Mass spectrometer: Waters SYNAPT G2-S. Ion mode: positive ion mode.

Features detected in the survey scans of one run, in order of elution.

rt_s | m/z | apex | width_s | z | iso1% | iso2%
79 | 293.135 | 1.0e3 | 19 | - | - | -
79 | 261.098 | 1.0e3 | 14 | - | - | -
79 | 272.094 | 1.0e3 | 20 | - | - | -
79 | 267.134 | 1.0e3 | 19 | - | - | -
79 | 256.116 | 9.9e2 | 23 | - | - | -
79 | 324.059 | 9.5e2 | 12 | - | - | -
79 | 313.132 | 8.8e2 | 23 | - | - | -
79 | 439.191 | 8.7e2 | 8 | - | - | -
79 | 249.126 | 8.6e2 | 20 | - | - | -
79 | 427.170 | 8.5e2 | 6 | - | - | -
79 | 373.182 | 8.1e2 | 18 | - | - | -
79 | 228.100 | 7.9e2 | 23 | - | - | -
79 | 246.061 | 7.5e2 | 11 | - | - | -
79 | 168.078 | 7.3e2 | 13 | - | - | -
79 | 133.076 | 7.2e2 | 10 | - | - | -
79 | 211.144 | 6.7e2 | 17 | - | - | -
79 | 275.126 | 6.7e2 | 14 | - | - | -
79 | 407.167 | 6.6e2 | 13 | - | - | -
79 | 243.135 | 6.5e2 | 22 | - | - | -
79 | 294.135 | 6.2e2 | 8 | - | - | -
79 | 265.121 | 6.0e2 | 6 | - | - | -
79 | 322.127 | 5.8e2 | 15 | - | - | -
79 | 423.141 | 5.4e2 | 10 | - | - | -
79 | 220.134 | 5.2e2 | 12 | - | - | -
79 | 310.129 | 5.0e2 | 14 | - | - | -
79 | 229.156 | 4.3e2 | 14 | - | - | -
80 | 248.126 | 2.2e3 | 20 | - | - | -
80 | 310.077 | 1.9e3 | 28 | - | - | -
80 | 186.087 | 1.8e3 | 9 | - | - | -
80 | 425.156 | 1.8e3 | 21 | - | - | -
80 | 255.073 | 1.7e3 | 5 | - | - | -
80 | 257.113 | 1.5e3 | 28 | - | - | -
80 | 245.127 | 1.4e3 | 15 | - | - | -
80 | 173.092 | 1.4e3 | 17 | - | - | -
80 | 210.076 | 1.3e3 | 13 | - | - | -
80 | 138.055 | 1.3e3 | 12 | - | - | -
80 | 287.145 | 1.1e3 | 23 | - | - | -
80 | 155.118 | 1.1e3 | 13 | - | - | -
80 | 197.103 | 1.1e3 | 18 | - | - | -
80 | 212.103 | 1.1e3 | 22 | - | - | -
80 | 185.099 | 1.0e3 | 9 | - | - | -
80 | 216.102 | 1.0e3 | 8 | - | - | -
80 | 123.079 | 9.5e2 | 16 | - | - | -
80 | 172.097 | 8.9e2 | 26 | - | - | -
80 | 240.086 | 8.8e2 | 11 | - | - | -
80 | 192.138 | 8.3e2 | 8 | - | - | -
80 | 219.114 | 8.3e2 | 26 | - | - | -
80 | 321.167 | 7.7e2 | 16 | - | - | -
80 | 301.213 | 7.5e2 | 24 | - | - | -
80 | 223.091 | 7.4e2 | 8 | - | - | -
80 | 431.112 | 7.3e2 | 9 | - | - | -
80 | 284.147 | 7.2e2 | 14 | - | - | -
80 | 152.082 | 7.1e2 | 20 | - | - | -
80 | 279.094 | 7.0e2 | 15 | - | - | -
80 | 172.133 | 7.0e2 | 11 | - | - | -
80 | 310.146 | 6.9e2 | 14 | - | - | -
80 | 298.201 | 6.9e2 | 9 | - | - | -
80 | 150.066 | 6.8e2 | 20 | - | - | -
80 | 308.107 | 6.7e2 | 8 | - | - | -
80 | 154.061 | 6.4e2 | 20 | - | - | -
80 | 252.107 | 6.4e2 | 12 | - | - | -
80 | 132.053 | 6.1e2 | 15 | - | - | -
80 | 467.061 | 6.1e2 | 9 | - | - | -
80 | 328.212 | 5.7e2 | 7 | - | - | -
80 | 200.091 | 5.6e2 | 13 | - | - | -
80 | 433.117 | 5.2e2 | 11 | - | - | -
80 | 339.122 | 5.1e2 | 12 | - | - | -
80 | 176.041 | 5.1e2 | 7 | - | - | -
80 | 278.102 | 4.9e2 | 11 | - | - | -
80 | 234.096 | 4.9e2 | 8 | - | - | -
80 | 266.087 | 4.8e2 | 21 | - | - | -
80 | 206.118 | 4.6e2 | 10 | - | - | -
80 | 128.081 | 4.4e2 | 9 | - | - | -
80 | 194.128 | 4.3e2 | 12 | - | - | -
80 | 375.139 | 4.2e2 | 12 | - | - | -
80 | 109.052 | 4.2e2 | 9 | - | - | -
80 | 291.120 | 4.1e2 | 9 | - | - | -
81 | 207.149 | 1.1e3 | 9 | - | - | -
81 | 251.103 | 9.4e2 | 40 | - | - | -
81 | 260.185 | 9.1e2 | 10 | - | - | -
81 | 273.079 | 9.1e2 | 8 | - | - | -
81 | 253.155 | 8.6e2 | 15 | - | - | -
81 | 222.020 | 8.6e2 | 4 | - | - | -
81 | 213.106 | 7.2e2 | 15 | - | - | -
81 | 178.123 | 6.9e2 | 13 | - | - | -
81 | 251.140 | 6.8e2 | 12 | - | - | -
81 | 218.079 | 6.7e2 | 22 | - | - | -
81 | 403.116 | 6.6e2 | 15 | - | - | -
81 | 223.094 | 6.6e2 | 15 | - | - | -
81 | 263.139 | 6.3e2 | 10 | - | - | -
81 | 247.136 | 6.2e2 | 16 | - | - | -
81 | 127.123 | 6.0e2 | 8 | - | - | -
81 | 387.139 | 5.6e2 | 16 | - | - | -
81 | 138.091 | 5.6e2 | 20 | - | - | -
81 | 283.104 | 5.5e2 | 19 | - | - | -
81 | 286.108 | 5.4e2 | 6 | - | - | -
81 | 407.109 | 5.3e2 | 7 | - | - | -
81 | 107.085 | 5.3e2 | 18 | - | - | -
81 | 134.027 | 5.2e2 | 18 | - | - | -
81 | 224.112 | 5.1e2 | 14 | - | - | -
81 | 219.138 | 4.8e2 | 17 | - | - | -
81 | 123.117 | 4.8e2 | 17 | - | - | -
81 | 265.155 | 4.7e2 | 21 | - | - | -
81 | 217.122 | 4.1e2 | 28 | - | - | -
83 | 151.123 | 1.6e3 | 8 | - | - | -
83 | 361.365 | 1.4e3 | 20 | - | - | -
83 | 158.117 | 6.7e2 | 6 | - | - | -
83 | 167.125 | 6.3e2 | 11 | - | - | -
83 | 445.112 | 6.1e2 | 33 | - | - | -
83 | 458.470 | 5.5e2 | 24 | - | - | -
83 | 239.175 | 5.1e2 | 8 | - | - | -
83 | 245.154 | 4.1e2 | 9 | - | - | -
84 | 143.031 | 2.3e3 | 7 | - | - | -
84 | 127.039 | 2.2e3 | 25 | - | - | -
84 | 244.118 | 1.8e3 | 24 | - | - | -
84 | 143.082 | 1.0e3 | 13 | - | - | -
84 | 284.331 | 1.0e3 | 28 | - | - | -
84 | 146.081 | 7.8e2 | 10 | - | - | -
84 | 262.066 | 6.5e2 | 16 | - | - | -
84 | 278.044 | 6.4e2 | 4 | - | - | -
84 | 519.111 | 6.1e2 | 19 | - | - | -
84 | 271.172 | 5.0e2 | 13 | - | - | -
84 | 205.133 | 4.2e2 | 15 | - | - | -
84 | 167.106 | 4.1e2 | 14 | - | - | -
84 | 286.104 | 4.0e2 | 8 | - | - | -
85 | 449.104 | 7.4e2 | 17 | - | - | -
85 | 173.131 | 5.0e2 | 6 | - | - | -
85 | 334.338 | 5.0e2 | 15 | - | - | -
85 | 263.163 | 4.6e2 | 14 | - | - | -
85 | 249.123 | 4.0e2 | 13 | - | - | -
86 | 114.091 | 1.2e3 | 8 | - | - | -
86 | 178.133 | 7.9e2 | 6 | - | - | -
86 | 522.351 | 6.0e2 | 7 | - | - | -
86 | 685.198 | 4.0e2 | 7 | - | - | -
88 | 132.102 | 1.8e3 | 7 | - | - | -
88 | 147.092 | 1.1e3 | 13 | - | - | -
88 | 309.110 | 6.1e2 | 37 | - | - | -
89 | 146.118 | 5.8e2 | 9 | - | - | -
90 | 496.338 | 2.3e3 | 9 | 1 | 32 | -
90 | 122.048 | 7.0e2 | 16 | - | - | -
90 | 208.063 | 5.1e2 | 11 | - | - | -
90 | 124.024 | 4.8e2 | 41 | - | - | -
90 | 181.122 | 4.7e2 | 9 | - | - | -
90 | 210.086 | 4.5e2 | 9 | - | - | -
90 | 291.045 | 4.4e2 | 12 | - | - | -
91 | 185.067 | 8.0e2 | 12 | - | - | -
91 | 125.107 | 6.2e2 | 6 | - | - | -
91 | 229.117 | 5.1e2 | 11 | - | - | -
91 | 149.132 | 4.8e2 | 10 | - | - | -
91 | 240.269 | 4.4e2 | 17 | - | - | -
91 | 178.050 | 4.2e2 | 14 | - | - | -
93 | 137.107 | 1.4e3 | 13 | - | - | -
93 | 106.029 | 7.0e2 | 17 | - | - | -
94 | 482.359 | 1.1e3 | 10 | - | - | -
94 | 289.046 | 5.9e2 | 17 | - | - | -
95 | 150.077 | 1.8e3 | 42 | - | - | -
95 | 135.092 | 1.1e3 | 7 | - | - | -
95 | 115.063 | 7.7e2 | 20 | - | - | -
95 | 384.115 | 6.3e2 | 22 | - | - | -
96 | 188.073 | 1.6e3 | 22 | - | - | -
96 | 164.107 | 1.2e3 | 7 | - | - | -
96 | 244.106 | 7.3e2 | 9 | - | - | -
96 | 397.070 | 6.5e2 | 25 | - | - | -
96 | 170.117 | 5.1e2 | 16 | - | - | -
96 | 303.137 | 4.5e2 | 12 | - | - | -
97 | 227.125 | 2.3e3 | 25 | - | - | -
97 | 381.092 | 8.4e2 | 22 | 1 | 35 | -
99 | 149.071 | 1.8e3 | 8 | - | - | -
99 | 119.060 | 6.3e2 | 9 | - | - | -
100 | 159.092 | 8.3e2 | 9 | - | - | -
101 | 181.133 | 1.3e3 | 8 | - | - | -
101 | 196.057 | 6.3e2 | 22 | - | - | -
101 | 203.117 | 6.0e2 | 9 | - | - | -
101 | 248.150 | 5.5e2 | 12 | - | - | -
101 | 371.166 | 5.2e2 | 21 | - | - | -
101 | 208.065 | 4.4e2 | 18 | - | - | -
102 | 141.102 | 6.4e2 | 15 | - | - | -
102 | 186.058 | 6.2e2 | 33 | - | - | -
103 | 139.123 | 1.2e3 | 5 | - | - | -
103 | 206.045 | 7.2e2 | 45 | - | - | -
103 | 262.055 | 5.4e2 | 17 | - | - | -
103 | 259.111 | 4.5e2 | 28 | - | - | -
104 | 121.076 | 1.1e3 | 7 | - | - | -
104 | 300.217 | 7.4e2 | 8 | - | - | -
104 | 315.093 | 5.9e2 | 22 | - | - | -
104 | 331.071 | 5.9e2 | 20 | - | - | -
104 | 297.121 | 5.5e2 | 24 | - | - | -
104 | 107.060 | 5.5e2 | 7 | - | - | -
104 | 478.292 | 4.5e2 | 6 | - | - | -
106 | 154.097 | 9.5e2 | 6 | - | - | -
106 | 226.083 | 8.9e2 | 16 | - | - | -
107 | 169.133 | 1.9e3 | 11 | - | - | -
107 | 226.082 | 1.1e3 | 26 | - | - | -
107 | 136.049 | 6.1e2 | 25 | - | - | -
108 | 152.107 | 2.3e3 | 33 | - | - | -
108 | 410.180 | 2.0e3 | 8 | 1 | 20 | -
108 | 124.076 | 1.9e3 | 6 | - | - | -
108 | 258.108 | 1.5e3 | 21 | - | - | -
108 | 489.101 | 7.0e2 | 49 | - | - | -
108 | 145.134 | 6.7e2 | 7 | - | - | -
108 | 221.129 | 4.1e2 | 31 | - | - | -
109 | 184.133 | 1.5e3 | 5 | - | - | -
109 | 151.076 | 8.6e2 | 10 | - | - | -
109 | 419.132 | 8.3e2 | 47 | - | - | -
109 | 211.144 | 6.7e2 | 6 | - | - | -
109 | 326.072 | 6.4e2 | 19 | - | - | -
109 | 110.035 | 6.4e2 | 23 | - | - | -
109 | 180.138 | 6.1e2 | 10 | - | - | -
109 | 134.027 | 5.4e2 | 8 | - | - | -
109 | 448.120 | 4.0e2 | 10 | - | - | -
110 | 167.118 | 2.0e3 | 9 | - | - | -
110 | 213.123 | 1.7e3 | 7 | - | - | -
110 | 298.201 | 1.5e3 | 6 | - | - | -
110 | 123.044 | 1.4e3 | 42 | - | - | -
110 | 275.110 | 1.2e3 | 10 | - | - | -
110 | 441.115 | 9.9e2 | 8 | - | - | -
110 | 194.081 | 9.3e2 | 12 | - | - | -
110 | 255.116 | 8.5e2 | 4 | - | - | -
110 | 167.056 | 7.2e2 | 12 | - | - | -
110 | 310.148 | 6.6e2 | 11 | - | - | -
110 | 114.091 | 6.0e2 | 15 | - | - | -
110 | 297.057 | 4.8e2 | 11 | - | - | -
110 | 158.128 | 4.7e2 | 7 | - | - | -
110 | 115.051 | 4.4e2 | 14 | - | - | -
110 | 188.091 | 4.3e2 | 25 | - | - | -
110 | 255.066 | 4.2e2 | 11 | - | - | -
111 | 447.091 | 2.1e3 | 41 | 1 | 18 | -
111 | 383.111 | 2.1e3 | 41 | - | - | -
111 | 271.059 | 2.1e3 | 18 | 1 | 15 | -
111 | 180.149 | 1.7e3 | 6 | - | - | -
111 | 181.086 | 1.6e3 | 43 | - | - | -
111 | 150.054 | 1.6e3 | 9 | - | - | -
111 | 124.050 | 1.5e3 | 21 | - | - | -
111 | 190.123 | 1.4e3 | 49 | - | - | -
111 | 449.106 | 1.2e3 | 16 | - | - | -
111 | 256.118 | 1.1e3 | 9 | - | - | -
111 | 127.072 | 1.0e3 | 6 | - | - | -
111 | 216.102 | 9.8e2 | 5 | - | - | -
111 | 216.122 | 9.7e2 | 17 | - | - | -
111 | 249.069 | 8.6e2 | 5 | - | - | -
111 | 281.149 | 8.1e2 | 13 | - | - | -
111 | 162.091 | 7.8e2 | 18 | - | - | -
111 | 208.072 | 7.5e2 | 12 | - | - | -
111 | 283.111 | 7.3e2 | 15 | - | - | -
111 | 394.148 | 7.2e2 | 4 | - | - | -
111 | 164.118 | 7.1e2 | 5 | - | - | -
111 | 184.108 | 6.7e2 | 10 | - | - | -
111 | 221.127 | 6.5e2 | 15 | - | - | -
111 | 208.107 | 6.5e2 | 9 | - | - | -
111 | 147.055 | 6.5e2 | 10 | - | - | -
111 | 176.107 | 6.0e2 | 20 | - | - | -
111 | 330.227 | 5.9e2 | 8 | - | - | -
111 | 163.123 | 5.5e2 | 26 | - | - | -
111 | 259.079 | 5.5e2 | 15 | - | - | -
111 | 234.096 | 4.5e2 | 15 | - | - | -
112 | 162.055 | 2.0e3 | 25 | 1 | 17 | -
112 | 180.088 | 1.9e3 | 24 | - | - | -
112 | 271.092 | 1.5e3 | 20 | - | - | -
112 | 215.103 | 1.4e3 | 9 | - | - | -
112 | 374.252 | 1.3e3 | 25 | 1 | 28 | -
112 | 209.128 | 1.2e3 | 10 | - | - | -
112 | 154.072 | 1.2e3 | 9 | - | - | -
112 | 372.237 | 1.2e3 | 16 | 1 | 21 | -
112 | 190.062 | 1.1e3 | 21 | - | - | -
112 | 148.075 | 1.0e3 | 12 | - | - | -
112 | 319.126 | 9.5e2 | 7 | - | - | -
112 | 137.060 | 9.2e2 | 16 | - | - | -
112 | 299.159 | 9.1e2 | 10 | - | - | -
112 | 211.108 | 8.8e2 | 9 | - | - | -
112 | 229.119 | 8.7e2 | 10 | - | - | -
112 | 266.138 | 8.2e2 | 35 | - | - | -
112 | 163.042 | 6.9e2 | 9 | - | - | -
112 | 224.127 | 6.6e2 | 27 | - | - | -
112 | 123.092 | 6.6e2 | 9 | - | - | -
112 | 209.093 | 6.4e2 | 17 | - | - | -
112 | 238.107 | 5.9e2 | 6 | - | - | -
112 | 356.242 | 5.8e2 | 12 | - | - | -
112 | 161.107 | 5.6e2 | 19 | - | - | -
112 | 258.095 | 5.2e2 | 13 | - | - | -
112 | 368.169 | 5.2e2 | 24 | - | - | -
112 | 220.097 | 4.9e2 | 14 | - | - | -
112 | 223.108 | 4.8e2 | 21 | - | - | -
112 | 161.071 | 4.8e2 | 14 | - | - | -
112 | 214.108 | 4.7e2 | 17 | - | - | -
112 | 209.104 | 4.6e2 | 12 | - | - | -
112 | 221.080 | 4.6e2 | 15 | - | - | -
112 | 208.133 | 4.5e2 | 12 | - | - | -
112 | 238.092 | 4.3e2 | 19 | - | - | -
112 | 168.066 | 4.2e2 | 17 | - | - | -
112 | 142.097 | 4.1e2 | 7 | - | - | -
112 | 121.040 | 4.1e2 | 20 | - | - | -
113 | 219.113 | 1.5e3 | 25 | - | - | -
113 | 191.053 | 1.4e3 | 13 | - | - | -
113 | 185.070 | 1.3e3 | 34 | - | - | -
113 | 308.104 | 1.2e3 | 24 | - | - | -
113 | 122.024 | 1.1e3 | 17 | - | - | -
113 | 182.082 | 9.0e2 | 17 | - | - | -
113 | 283.127 | 8.3e2 | 20 | - | - | -
113 | 240.122 | 7.8e2 | 13 | - | - | -
113 | 350.122 | 7.4e2 | 22 | - | - | -
113 | 100.076 | 7.3e2 | 12 | - | - | -
113 | 197.092 | 5.8e2 | 21 | - | - | -
113 | 348.045 | 5.7e2 | 16 | - | - | -
113 | 126.077 | 5.0e2 | 10 | - | - | -
113 | 412.142 | 4.9e2 | 16 | - | - | -
113 | 145.101 | 4.5e2 | 17 | - | - | -
113 | 188.105 | 4.3e2 | 9 | - | - | -
113 | 269.113 | 4.1e2 | 16 | - | - | -
113 | 211.071 | 4.0e2 | 13 | - | - | -
115 | 226.038 | 1.8e3 | 17 | - | - | -
115 | 152.056 | 1.3e3 | 31 | - | - | -
115 | 301.212 | 1.0e3 | 15 | - | - | -
115 | 212.092 | 7.4e2 | 21 | - | - | -
115 | 206.080 | 6.6e2 | 12 | - | - | -
115 | 165.066 | 6.4e2 | 9 | - | - | -
115 | 230.102 | 5.9e2 | 12 | - | - | -
115 | 235.134 | 5.5e2 | 13 | - | - | -
115 | 328.211 | 4.6e2 | 26 | - | - | -
115 | 138.021 | 4.3e2 | 8 | - | - | -
115 | 265.154 | 4.2e2 | 32 | - | - | -
115 | 108.044 | 4.0e2 | 26 | - | - | -
115 | 260.185 | 4.0e2 | 24 | - | - | -
116 | 125.107 | 1.6e3 | 5 | - | - | -
116 | 301.139 | 1.3e3 | 17 | - | - | -
116 | 198.043 | 1.2e3 | 15 | - | - | -
116 | 138.091 | 9.6e2 | 24 | - | - | -
116 | 128.070 | 7.6e2 | 32 | - | - | -
116 | 253.155 | 7.0e2 | 15 | - | - | -
116 | 160.132 | 6.9e2 | 5 | - | - | -
116 | 133.076 | 6.7e2 | 11 | - | - | -
116 | 205.098 | 6.3e2 | 20 | - | - | -
116 | 151.087 | 6.1e2 | 14 | - | - | -
116 | 219.138 | 4.6e2 | 23 | - | - | -
117 | 176.079 | 9.2e2 | 4 | - | - | -
117 | 128.082 | 6.4e2 | 6 | - | - | -
117 | 222.112 | 5.8e2 | 16 | - | - | -
117 | 143.118 | 5.6e2 | 10 | - | - | -
117 | 302.196 | 5.6e2 | 22 | - | - | -
117 | 231.141 | 5.3e2 | 14 | - | - | -
117 | 272.063 | 4.3e2 | 20 | - | - | -
117 | 229.097 | 4.0e2 | 23 | - | - | -
118 | 115.087 | 1.6e3 | 5 | - | - | -
118 | 170.129 | 4.7e2 | 5 | - | - | -
118 | 791.725 | 4.3e2 | 9 | - | - | -
119 | 187.180 | 9.9e2 | 7 | - | - | -
119 | 202.107 | 9.8e2 | 13 | - | - | -
119 | 170.036 | 8.3e2 | 6 | - | - | -
119 | 200.092 | 7.0e2 | 17 | - | - | -
119 | 143.042 | 6.8e2 | 15 | - | - | -
119 | 115.075 | 6.3e2 | 6 | - | - | -
119 | 240.159 | 6.3e2 | 17 | - | - | -
119 | 210.112 | 5.6e2 | 16 | - | - | -
119 | 257.046 | 4.5e2 | 9 | - | - | -
119 | 141.102 | 4.4e2 | 5 | - | - | -
119 | 100.112 | 4.2e2 | 7 | - | - | -
119 | 245.094 | 4.0e2 | 10 | - | - | -
119 | 226.106 | 4.0e2 | 18 | - | - | -
120 | 227.102 | 1.9e3 | 13 | - | - | -
120 | 271.093 | 1.3e3 | 6 | - | - | -
120 | 110.097 | 6.8e2 | 6 | - | - | -
120 | 174.055 | 6.2e2 | 13 | - | - | -
120 | 178.025 | 5.5e2 | 9 | - | - | -
120 | 314.091 | 4.9e2 | 12 | - | - | -
120 | 368.166 | 4.8e2 | 14 | - | - | -
120 | 140.071 | 4.7e2 | 8 | - | - | -
120 | 151.097 | 4.5e2 | 15 | - | - | -
121 | 475.137 | 1.8e3 | 19 | - | - | -
121 | 191.081 | 9.0e2 | 22 | - | - | -
121 | 187.123 | 8.7e2 | 21 | - | - | -
121 | 217.097 | 5.9e2 | 20 | - | - | -
121 | 261.123 | 5.2e2 | 33 | - | - | -
121 | 318.097 | 4.8e2 | 20 | - | - | -
121 | 185.129 | 4.8e2 | 10 | - | - | -
122 | 180.102 | 2.1e3 | 27 | - | - | -
122 | 227.139 | 1.6e3 | 6 | - | - | -
122 | 791.224 | 1.1e3 | 14 | - | - | -
122 | 218.139 | 7.3e2 | 7 | - | - | -
122 | 246.132 | 6.9e2 | 24 | - | - | -
122 | 206.117 | 6.5e2 | 17 | - | - | -
122 | 160.042 | 5.5e2 | 16 | - | - | -
122 | 232.154 | 5.1e2 | 5 | - | - | -
122 | 168.032 | 4.4e2 | 33 | - | - | -
123 | 230.138 | 1.7e3 | 17 | - | - | -
123 | 149.060 | 1.2e3 | 7 | - | - | -
123 | 720.716 | 1.1e3 | 12 | 2 | 59 | -
123 | 134.060 | 8.5e2 | 7 | - | - | -
123 | 186.075 | 8.3e2 | 23 | - | - | -
123 | 233.128 | 7.5e2 | 13 | - | - | -
123 | 239.105 | 6.5e2 | 9 | - | - | -
123 | 156.065 | 6.5e2 | 7 | - | - | -
123 | 204.068 | 5.6e2 | 17 | - | - | -
123 | 229.154 | 5.1e2 | 4 | - | - | -
123 | 106.065 | 4.3e2 | 8 | - | - | -
124 | 339.064 | 1.1e3 | 21 | - | - | -
124 | 223.143 | 7.8e2 | 9 | - | - | -
124 | 238.144 | 7.1e2 | 20 | - | - | -
124 | 712.201 | 6.7e2 | 14 | 2 | 50 | -
124 | 133.032 | 6.1e2 | 14 | - | - | -
124 | 641.691 | 5.8e2 | 19 | 2 | 72 | -
124 | 142.122 | 5.6e2 | 14 | - | - | -
